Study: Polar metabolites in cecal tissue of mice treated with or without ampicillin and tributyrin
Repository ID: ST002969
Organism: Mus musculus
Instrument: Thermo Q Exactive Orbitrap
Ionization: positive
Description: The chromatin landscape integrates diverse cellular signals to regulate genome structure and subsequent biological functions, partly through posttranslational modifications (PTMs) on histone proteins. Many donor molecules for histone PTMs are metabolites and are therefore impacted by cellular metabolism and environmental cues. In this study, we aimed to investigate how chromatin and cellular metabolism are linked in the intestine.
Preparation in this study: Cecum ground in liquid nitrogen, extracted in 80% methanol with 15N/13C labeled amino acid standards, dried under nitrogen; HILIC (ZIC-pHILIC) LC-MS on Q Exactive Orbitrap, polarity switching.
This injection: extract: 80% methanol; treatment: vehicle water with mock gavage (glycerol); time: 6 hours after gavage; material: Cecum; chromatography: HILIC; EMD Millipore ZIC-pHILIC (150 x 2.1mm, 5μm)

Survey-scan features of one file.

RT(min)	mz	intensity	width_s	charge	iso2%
2.88	89.060	4.5e6	9	1	1
2.88	198.052	3.5e6	9	-	-
2.88	181.026	3.1e6	9	1	-
2.88	226.180	2.7e6	7	1	-
2.88	239.139	2.2e6	9	1	-
2.88	130.086	2.0e6	7	1	-
2.88	426.321	1.6e6	7	1	-
2.88	438.298	1.2e6	7	-	-
2.88	357.279	8.9e5	7	1	-
2.88	206.139	8.2e5	9	1	-
2.88	410.326	8.0e5	7	1	-
2.88	330.264	6.9e5	7	1	-
2.88	198.149	6.9e5	7	-	-
2.88	343.295	6.3e5	7	1	-
2.88	216.159	6.3e5	7	-	-
2.88	230.175	5.6e5	7	-	-
2.88	258.243	5.2e5	7	-	-
2.88	373.274	5.2e5	7	1	-
2.88	208.154	5.1e5	7	-	-
2.88	391.284	4.9e5	9	1	-
2.88	212.164	4.9e5	5	-	-
2.88	593.333	9.4e6	7	1	-
2.88	595.349	7.8e6	7	1	9
2.88	482.324	7.4e6	9	1	4
2.88	454.292	3.5e6	9	1	-
2.88	591.317	2.9e6	7	1	-
2.88	516.298	1.9e6	7	1	-
2.88	659.404	1.6e6	9	1	-
2.88	801.585	1.3e6	5	1	-
2.88	538.350	1.0e6	9	1	-
2.88	526.313	9.6e5	9	1	77
2.88	512.335	8.8e5	7	1	-
2.88	583.324	8.2e5	7	1	-
2.88	540.366	7.0e5	7	1	-
2.88	468.345	6.2e5	7	1	-
2.88	601.334	5.4e5	7	-	-
2.88	694.464	5.0e5	9	1	-
2.91	260.186	1.2e6	7	1	-
2.91	202.180	7.3e5	11	1	-
2.97	246.170	9.2e5	13	1	-
3.00	171.113	2.2e6	26	1	-
3.00	686.573	6.3e5	43	1	9
3.03	104.070	3.9e6	30	1	-
3.03	212.095	2.7e6	28	1	4
3.03	338.341	1.7e6	44	1	3
3.03	194.084	6.9e5	28	1	5
3.03	90.055	6.7e5	297	1	-
3.03	134.081	6.4e5	26	1	-
3.03	190.107	5.6e5	24	1	-
3.03	86.060	5.2e5	46	-	-
3.16	714.604	8.0e5	44	-	-
3.46	167.093	9.2e5	85	1	-
4.12	625.518	6.5e5	33	1	-
4.15	627.534	3.2e6	35	1	-
4.18	599.503	8.1e5	33	-	-
4.21	629.547	5.2e5	37	1	11
4.27	144.982	1.1e7	16	1	43
4.27	233.915	7.4e6	15	1	91
4.27	324.845	3.8e6	13	1	46
4.27	322.847	2.9e6	13	1	-
4.27	90.091	2.3e6	7	1	-
4.27	237.911	1.4e6	16	1	-
4.27	104.107	1.4e6	180	1	-
4.27	413.778	1.2e6	13	1	70
4.27	411.780	7.2e5	13	1	-
4.27	502.710	2.0e6	13	1	89
4.27	593.641	1.1e6	9	1	60
4.27	500.712	9.2e5	11	1	-
4.27	591.643	9.0e5	9	1	-
4.27	506.707	7.8e5	13	1	20
4.27	682.574	5.7e5	9	1	75
4.30	601.519	4.9e5	37	1	-
4.34	603.534	8.1e5	41	-	-
4.43	836.542	1.3e6	40	1	-
4.43	575.503	7.6e5	35	1	-
4.43	577.519	7.1e5	39	1	10
4.49	838.556	6.6e5	51	-	-
4.76	202.180	9.8e5	18	1	-
4.79	331.205	8.7e5	11	1	-
4.79	400.342	6.6e5	11	1	3
4.79	335.212	5.9e5	9	1	-
4.80	546.355	5.5e5	11	1	-
4.80	568.339	5.3e5	11	1	-
4.83	524.371	2.9e7	13	1	5
4.83	520.339	8.9e6	9	1	-
4.83	522.355	7.8e6	11	1	-
4.83	510.355	1.6e6	9	1	-
4.83	544.339	1.6e6	13	1	-
4.83	480.344	5.2e5	9	1	-
4.85	123.055	2.2e7	9	1	-
4.85	244.191	4.2e6	7	1	-
4.85	69.045	3.6e6	7	-	-
4.85	226.180	2.4e6	7	1	-
4.85	148.097	7.4e5	9	-	-
4.86	496.339	8.0e7	9	1	5
4.86	502.292	5.8e6	9	1	-
4.86	480.308	3.4e6	9	1	-
4.86	526.292	1.9e6	7	1	5
4.86	494.324	1.6e6	7	1	-
4.86	466.329	1.6e6	9	1	-
